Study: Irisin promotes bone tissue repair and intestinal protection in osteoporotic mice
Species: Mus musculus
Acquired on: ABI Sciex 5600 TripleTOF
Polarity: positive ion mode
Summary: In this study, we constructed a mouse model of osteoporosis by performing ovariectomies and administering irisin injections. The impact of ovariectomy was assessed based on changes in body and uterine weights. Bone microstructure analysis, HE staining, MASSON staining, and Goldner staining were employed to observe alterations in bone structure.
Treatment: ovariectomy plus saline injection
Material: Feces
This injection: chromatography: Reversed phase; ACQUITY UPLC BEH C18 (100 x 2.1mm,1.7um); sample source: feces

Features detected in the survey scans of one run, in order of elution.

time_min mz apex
1.23 260.1608 3.8e6
1.23 151.0354 2.7e6
1.23 506.1874 2.5e6
1.23 125.9863 2.2e6
1.23 145.0971 2.2e6
1.23 82.0144 1.9e6
1.23 202.0712 1.8e6
1.23 314.0921 1.8e6
1.23 158.1289 1.8e6
1.24 121.0650 9.1e6
1.24 200.1031 7.7e6
1.24 268.0936 3.7e6
1.24 410.1672 3.5e6
1.24 266.1600 2.9e6
1.24 202.1185 2.5e6
1.24 118.0653 2.4e6
1.24 169.0974 2.1e6
1.24 152.1070 1.8e6
1.24 236.0957 1.6e6
1.24 266.0887 1.1e6
1.25 95.0496 9.1e6
1.25 233.1497 9.0e6
1.25 371.1452 7.1e6
1.25 82.5376 6.0e6
1.25 226.1551 5.0e6
1.25 205.1185 4.5e6
1.25 107.0494 3.8e6
1.25 183.0784 3.2e6
1.25 367.1504 3.1e6
1.25 137.0591 2.5e6
1.25 381.1869 2.4e6
1.25 228.0271 2.2e6
1.25 240.1092 2.2e6
1.25 212.0530 2.1e6
1.25 77.0392 1.6e6
1.25 94.0455 1.6e6
1.25 184.6186 1.6e6
1.25 425.1918 1.4e6
1.25 345.2024 1.3e6
1.25 274.1035 1.2e6
